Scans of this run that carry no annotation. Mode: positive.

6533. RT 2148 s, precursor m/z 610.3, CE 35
195.2 14%; 224.3 2%; 236.2 7%
365.3 13%; 366.3 5%; 368.2 12%
397.3 100%; 398.2 23%; 434.2 3%
436.1 13%; 437.2 3%; 448.2 99%
449.2 22%; 577.3 22%; 578.3 8%
591.2 3%; 592.3 3%

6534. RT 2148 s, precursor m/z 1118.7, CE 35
485.1 16%; 583.6 78%; 794.5 64%
795.2 29%; 957.3 100%; 1031.7 21%
1101.1 42%

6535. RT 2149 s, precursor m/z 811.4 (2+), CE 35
308.3 2%; 666.2 14%; 679.8 26%
680.5 27%; 722.7 11%; 723.6 3%
728.2 5%; 736.6 100%; 737.4 19%
787.9 7%; 788.5 13%; 793.3 7%
794.1 4%; 801.8 6%; 994.4 4%
1065.5 6%; 1066.6 5%; 1164.6 14%
1165.6 11%; 1166.6 3%; 1221.6 6%
1222.5 4%

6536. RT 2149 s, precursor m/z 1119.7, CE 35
529.4 20%; 583.1 64%; 768.5 38%
796.4 15%; 811.0 97%; 921.4 46%
937.7 50%; 972.4 30%; 988.1 100%
1082.4 10%; 1091.5 20%; 1092.6 44%

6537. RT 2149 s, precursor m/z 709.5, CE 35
523.4 2%; 579.2 2%; 596.4 7%
597.6 100%; 611.4 4%; 691.3 5%

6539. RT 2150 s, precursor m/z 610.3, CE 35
174.2 2%; 195.1 14%; 236.2 7%
336.1 3%; 365.2 11%; 366.3 3%
368.2 11%; 397.2 100%; 398.3 25%
413.3 2%; 434.2 3%; 436.2 14%
437.2 3%; 448.3 95%; 449.3 22%
577.2 23%; 578.2 9%; 591.3 3%
592.3 4%

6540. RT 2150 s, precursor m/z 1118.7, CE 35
667.2 62%; 719.1 37%; 746.1 53%
836.9 61%; 918.3 18%; 953.8 31%
954.6 100%; 955.6 61%

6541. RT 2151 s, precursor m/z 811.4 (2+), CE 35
439.2 3%; 666.1 12%; 666.9 4%
680.1 51%; 681.0 14%; 722.7 15%
723.5 3%; 727.8 4%; 736.6 100%
737.5 31%; 787.8 5%; 788.5 16%
793.2 7%; 794.1 6%; 995.6 4%
1065.5 6%; 1066.5 7%; 1164.6 13%
1165.5 18%; 1166.6 6%; 1221.6 5%
1222.6 7%

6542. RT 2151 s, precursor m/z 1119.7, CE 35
596.3 100%; 673.2 18%; 796.0 66%
798.5 38%; 807.3 53%; 854.6 21%
891.2 88%; 985.8 80%; 990.2 72%
1069.7 89%; 1091.7 81%; 1100.3 21%
1101.4 63%

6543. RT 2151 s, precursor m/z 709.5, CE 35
597.5 100%; 691.4 3%

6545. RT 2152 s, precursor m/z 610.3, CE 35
174.2 3%; 195.1 14%; 236.1 7%
365.2 10%; 366.3 5%; 368.2 11%
369.2 3%; 397.3 100%; 398.3 23%
434.2 3%; 436.2 16%; 437.2 3%
448.2 92%; 449.3 25%; 577.3 22%
578.4 8%; 592.3 3%

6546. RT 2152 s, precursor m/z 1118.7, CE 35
609.2 26%; 632.1 51%; 682.5 36%
794.2 50%; 795.6 56%; 953.7 28%
962.5 100%

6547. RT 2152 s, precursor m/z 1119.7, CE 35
456.2 7%; 572.0 39%; 611.2 9%
667.2 45%; 714.3 39%; 716.1 26%
757.4 11%; 781.4 61%; 796.2 26%
910.6 30%; 944.6 27%; 990.7 48%
1008.3 19%; 1009.1 100%; 1092.7 15%

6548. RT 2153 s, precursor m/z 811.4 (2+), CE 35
665.8 6%; 666.5 13%; 680.2 54%
681.0 10%; 722.8 14%; 723.6 4%
728.0 4%; 736.7 100%; 737.5 28%
788.2 19%; 788.9 6%; 793.6 10%
794.5 4%; 801.7 5%; 995.5 4%
1065.4 7%; 1066.5 10%; 1164.5 13%
1165.6 16%; 1166.6 8%; 1221.8 6%
1222.6 5%

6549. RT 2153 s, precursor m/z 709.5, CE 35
579.4 2%; 596.8 24%; 597.6 100%
691.4 3%

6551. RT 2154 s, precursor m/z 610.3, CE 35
192.1 2%; 195.1 16%; 236.2 7%
348.2 2%; 365.3 12%; 366.3 4%
368.2 9%; 397.2 96%; 398.2 26%
434.2 2%; 436.1 16%; 437.2 2%
448.2 100%; 449.2 26%; 577.3 24%
578.4 9%; 591.3 3%; 592.3 4%

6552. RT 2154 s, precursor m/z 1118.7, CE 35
791.1 35%; 826.4 100%; 944.6 41%
956.4 42%; 1100.4 7%

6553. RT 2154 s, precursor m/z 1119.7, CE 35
324.7 28%; 406.6 50%; 469.4 40%
485.8 24%; 566.6 78%; 610.0 25%
693.5 44%; 741.5 56%; 764.6 100%
811.3 74%; 877.7 25%; 977.0 19%
1008.6 38%; 1009.9 21%; 1061.6 34%
1072.8 27%; 1078.1 40%; 1087.4 69%
1091.9 52%

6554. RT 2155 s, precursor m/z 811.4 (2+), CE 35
308.3 2%; 666.1 12%; 680.1 49%
681.0 6%; 722.7 12%; 727.8 3%
736.6 100%; 737.5 16%; 787.9 10%
788.6 15%; 793.2 5%; 794.0 4%
801.8 6%; 994.5 4%; 1065.4 7%
1066.5 4%; 1164.6 15%; 1165.6 12%
1166.6 3%; 1221.6 6%; 1222.6 4%

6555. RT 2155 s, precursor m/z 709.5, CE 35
579.4 2%; 597.4 100%; 611.5 4%
691.4 4%

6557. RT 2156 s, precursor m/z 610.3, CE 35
174.2 2%; 195.1 13%; 236.2 7%
348.2 2%; 365.3 11%; 366.2 4%
368.2 10%; 369.2 2%; 397.3 100%
398.3 24%; 413.3 2%; 434.2 3%
436.2 13%; 437.2 3%; 448.3 98%
449.3 22%; 577.3 23%; 578.3 8%
591.4 2%; 592.3 3%

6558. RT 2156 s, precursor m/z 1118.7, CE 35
513.6 29%; 613.2 30%; 621.2 75%
956.6 48%; 959.4 71%; 989.3 15%
1075.8 100%; 1100.7 66%

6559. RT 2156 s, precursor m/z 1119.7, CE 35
529.2 33%; 621.4 14%; 640.3 23%
682.8 18%; 697.5 100%; 776.1 18%
778.9 18%; 792.6 18%; 895.4 36%
957.2 19%; 990.6 66%; 1061.6 76%
1075.4 15%; 1091.8 59%

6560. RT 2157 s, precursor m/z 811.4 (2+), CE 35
665.8 5%; 666.6 8%; 680.1 46%
681.0 11%; 722.3 6%; 723.2 9%
727.8 6%; 736.7 100%; 737.5 17%
788.2 20%; 789.0 5%; 793.2 6%
793.9 4%; 801.8 6%; 994.4 3%
1065.5 7%; 1066.5 5%; 1164.6 13%
1165.6 13%; 1166.6 3%; 1221.5 6%
1222.6 5%

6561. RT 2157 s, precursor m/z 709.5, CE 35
596.8 13%; 597.5 100%; 611.5 5%
691.5 4%

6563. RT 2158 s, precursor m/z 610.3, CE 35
174.1 3%; 195.1 15%; 224.2 3%
236.2 8%; 336.2 2%; 337.2 2%
365.2 14%; 366.2 6%; 368.1 12%
369.2 4%; 397.3 99%; 398.3 29%
434.3 4%; 436.1 15%; 437.2 3%
448.2 100%; 449.2 27%; 577.3 22%
578.3 7%; 591.3 3%; 592.3 4%

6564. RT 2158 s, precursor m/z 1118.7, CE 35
666.1 93%; 779.6 60%; 783.9 32%
794.4 100%; 962.4 26%; 1059.6 57%
1100.3 43%

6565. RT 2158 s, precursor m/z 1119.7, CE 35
503.2 12%; 602.7 16%; 654.3 21%
761.5 10%; 814.6 17%; 837.9 46%
877.3 29%; 942.5 30%; 957.5 35%
1007.5 12%; 1075.8 12%; 1092.0 100%
1102.7 20%

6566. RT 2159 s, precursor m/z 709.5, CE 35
597.5 100%; 611.6 2%

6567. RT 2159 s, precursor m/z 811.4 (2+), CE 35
665.8 6%; 666.5 12%; 680.2 51%
681.0 14%; 722.4 4%; 723.0 10%
727.9 8%; 736.7 100%; 737.5 21%
788.3 16%; 789.0 6%; 792.8 3%
793.6 9%; 801.8 4%; 994.4 3%
1065.5 5%; 1066.5 6%; 1164.5 14%
1165.6 16%; 1166.6 5%; 1221.5 5%
1222.6 5%

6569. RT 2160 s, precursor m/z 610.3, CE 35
174.1 3%; 195.1 14%; 224.2 2%
236.2 7%; 336.3 2%; 365.3 12%
366.3 4%; 368.1 12%; 369.3 2%
380.3 2%; 397.3 94%; 398.4 26%
413.3 2%; 434.2 2%; 436.1 15%
437.2 3%; 448.2 100%; 449.3 25%
577.3 20%; 578.4 10%; 592.4 3%

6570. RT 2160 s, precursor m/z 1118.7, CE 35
547.3 29%; 610.3 37%; 640.3 31%
650.3 8%; 878.0 22%; 955.2 26%
956.2 42%; 998.2 100%; 1038.4 15%
1096.5 99%; 1100.6 18%

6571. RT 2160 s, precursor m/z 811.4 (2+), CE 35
665.8 5%; 666.5 9%; 680.2 42%
681.0 10%; 722.8 15%; 723.6 4%
727.7 4%; 736.7 100%; 737.6 19%
788.2 17%; 788.9 4%; 793.6 7%
802.1 3%; 994.3 3%; 995.5 3%
1065.5 5%; 1066.5 5%; 1164.4 11%
1165.5 14%; 1166.7 3%; 1221.6 5%
1222.6 7%

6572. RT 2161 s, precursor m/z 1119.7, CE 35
477.4 83%; 500.3 42%; 561.4 29%
599.1 9%; 683.1 10%; 687.6 32%
763.6 49%; 796.4 48%; 837.3 99%
887.8 26%; 890.8 16%; 957.5 99%
1087.4 16%; 1091.8 100%; 1092.8 54%
1102.7 24%

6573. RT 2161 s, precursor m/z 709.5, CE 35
597.4 100%; 611.5 3%; 691.4 4%

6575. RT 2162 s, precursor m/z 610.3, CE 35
174.1 3%; 192.2 2%; 195.2 17%
196.2 2%; 224.2 3%; 236.2 7%
336.1 3%; 365.2 11%; 366.3 5%
368.2 12%; 397.3 100%; 398.3 28%
404.2 2%; 434.1 2%; 436.1 16%
437.2 3%; 448.2 98%; 449.2 25%
577.3 21%; 578.3 10%; 591.3 3%
592.4 3%

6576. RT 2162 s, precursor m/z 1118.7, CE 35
606.4 62%; 794.6 11%; 810.5 86%
862.2 53%; 910.3 12%; 921.3 73%
956.8 39%; 987.6 100%; 1092.1 32%
1100.7 26%

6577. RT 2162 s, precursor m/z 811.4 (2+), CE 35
308.2 3%; 666.1 10%; 679.8 25%
680.5 30%; 681.5 2%; 722.7 10%
727.7 3%; 736.6 100%; 737.5 13%
787.9 8%; 788.6 10%; 793.2 6%
793.9 4%; 802.2 5%; 994.4 4%
1065.5 6%; 1066.5 4%; 1164.6 15%
1165.6 10%; 1166.7 4%; 1221.6 6%
1222.6 3%

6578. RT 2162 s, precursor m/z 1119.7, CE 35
337.0 37%; 481.3 100%; 877.5 64%
910.6 67%; 983.2 50%; 1063.7 16%
1102.4 21%; 1104.5 95%

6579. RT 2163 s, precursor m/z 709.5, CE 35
579.5 3%; 597.4 100%; 691.4 3%

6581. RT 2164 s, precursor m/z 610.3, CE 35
174.3 2%; 195.1 16%; 224.2 3%
236.2 7%; 348.3 2%; 365.2 12%
366.2 4%; 368.1 12%; 369.3 2%
380.2 2%; 397.2 98%; 398.3 27%
434.3 3%; 436.2 15%; 437.2 3%
448.2 100%; 449.2 26%; 577.3 22%
578.4 8%; 592.2 4%

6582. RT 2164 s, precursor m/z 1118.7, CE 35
388.1 73%; 743.1 22%; 784.4 26%
889.6 63%; 892.4 47%; 896.7 69%
912.5 22%; 956.3 100%; 961.7 55%
1100.7 88%

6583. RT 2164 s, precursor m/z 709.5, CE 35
579.3 2%; 596.4 9%; 597.5 100%
691.4 3%

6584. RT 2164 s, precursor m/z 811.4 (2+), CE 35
666.1 11%; 679.9 26%; 680.6 28%
722.7 12%; 723.7 3%; 727.8 5%
736.6 100%; 737.5 21%; 788.2 14%
789.1 5%; 792.8 3%; 793.6 9%
801.8 5%; 994.4 3%; 995.5 2%
1065.4 5%; 1066.5 5%; 1164.5 14%
1165.6 11%; 1166.6 4%; 1221.6 6%
1222.6 5%

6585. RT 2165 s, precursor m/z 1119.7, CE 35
588.4 65%; 777.3 100%; 795.4 54%
796.9 56%; 851.4 95%; 957.1 25%
990.7 82%; 1008.7 35%; 1013.6 63%
1083.2 57%; 1101.4 39%

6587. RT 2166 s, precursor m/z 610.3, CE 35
174.2 3%; 195.1 15%; 196.1 2%
236.1 8%; 365.3 12%; 366.3 6%
368.2 11%; 369.2 3%; 380.3 2%
397.2 99%; 398.3 28%; 434.2 2%
436.2 12%; 437.3 4%; 448.2 100%
449.2 29%; 577.3 20%; 578.4 10%
591.2 2%; 592.3 5%

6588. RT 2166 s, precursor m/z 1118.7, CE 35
703.5 20%; 739.8 35%; 782.4 24%
895.6 17%; 907.2 12%; 985.3 100%

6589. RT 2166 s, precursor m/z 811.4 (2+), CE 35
666.0 23%; 680.1 73%; 681.0 14%
722.6 22%; 727.9 5%; 736.3 89%
737.0 100%; 737.9 4%; 788.1 34%
789.0 11%; 792.8 6%; 793.7 15%
801.4 4%; 802.1 9%; 994.4 6%
1065.5 11%; 1066.6 6%; 1164.6 22%
1165.6 16%; 1166.6 5%; 1221.6 8%
1222.6 9%

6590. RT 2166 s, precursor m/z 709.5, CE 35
579.4 2%; 596.9 9%; 597.5 100%
691.4 3%

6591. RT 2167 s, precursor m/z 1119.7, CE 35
600.6 53%; 602.6 51%; 647.2 22%
706.5 12%; 939.3 27%; 957.2 94%
963.5 26%; 988.8 57%; 1007.4 100%
1048.8 14%; 1087.5 64%; 1091.5 92%

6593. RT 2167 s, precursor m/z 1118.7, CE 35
610.3 72%; 794.6 14%; 956.7 17%
1015.1 23%; 1039.6 100%; 1060.3 30%

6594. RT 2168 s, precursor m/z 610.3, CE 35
174.3 2%; 192.1 2%; 195.1 14%
236.2 7%; 365.2 11%; 366.2 6%
368.2 11%; 369.2 3%; 397.2 92%
398.3 29%; 404.3 2%; 434.2 3%
436.1 13%; 437.2 5%; 448.2 100%
449.3 29%; 577.3 23%; 578.3 10%
591.4 2%; 592.2 3%

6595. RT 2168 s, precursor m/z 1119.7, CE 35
501.3 26%; 504.3 75%; 551.4 53%
672.5 56%; 903.7 100%; 954.9 18%
957.2 17%; 985.8 49%; 1003.5 24%
1055.8 31%; 1086.9 27%; 1091.8 26%
1101.7 63%

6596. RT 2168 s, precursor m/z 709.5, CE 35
597.6 100%; 691.4 5%

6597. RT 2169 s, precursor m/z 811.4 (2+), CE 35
308.2 2%; 666.1 12%; 667.0 3%
679.9 19%; 680.6 40%; 722.4 5%
723.1 11%; 727.7 3%; 736.6 100%
737.5 26%; 788.3 22%; 793.1 7%
794.0 5%; 801.8 6%; 994.4 4%
1065.6 7%; 1066.5 4%; 1164.5 15%
1165.5 14%; 1166.6 5%; 1221.6 7%
1222.6 5%

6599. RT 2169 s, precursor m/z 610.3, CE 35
174.2 3%; 195.1 19%; 224.2 4%
236.1 7%; 365.2 11%; 366.2 7%
368.1 11%; 369.3 2%; 397.2 100%
398.2 31%; 413.3 2%; 434.2 4%
436.2 16%; 437.2 3%; 448.2 99%
449.3 30%; 560.1 2%; 577.3 23%
578.4 11%; 591.3 3%; 592.3 3%

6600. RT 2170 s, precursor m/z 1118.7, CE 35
662.5 14%; 666.5 31%; 743.2 24%
792.3 26%; 831.4 100%; 940.6 49%
1077.7 24%; 1091.4 72%

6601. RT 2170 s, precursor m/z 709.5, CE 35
596.5 10%; 597.4 100%; 691.4 2%

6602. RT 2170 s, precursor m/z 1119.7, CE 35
600.4 11%; 810.4 27%; 811.0 100%
853.2 56%; 876.5 42%; 921.7 34%
962.9 28%; 994.6 43%; 1008.3 37%
1024.3 62%; 1061.6 24%; 1065.5 99%

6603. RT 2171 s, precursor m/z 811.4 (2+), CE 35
308.2 3%; 666.2 15%; 679.9 23%
680.6 31%; 722.7 12%; 728.0 6%
736.6 100%; 737.5 15%; 787.8 9%
788.5 13%; 793.2 6%; 793.8 3%
801.8 5%; 994.4 3%; 995.5 3%
1065.5 7%; 1066.5 4%; 1164.5 17%
1165.5 10%; 1166.7 3%; 1221.6 7%
1222.5 5%

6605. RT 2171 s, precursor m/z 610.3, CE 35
174.2 3%; 195.1 16%; 224.2 3%
236.2 6%; 348.1 2%; 365.2 11%
366.2 5%; 368.3 10%; 369.2 3%
397.3 100%; 398.3 26%; 434.2 3%
436.2 13%; 437.3 4%; 448.2 96%
449.2 26%; 577.3 22%; 578.3 9%
592.3 3%

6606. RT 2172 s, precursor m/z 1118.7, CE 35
486.5 37%; 875.6 100%

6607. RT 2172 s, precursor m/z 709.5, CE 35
597.4 100%; 691.3 2%
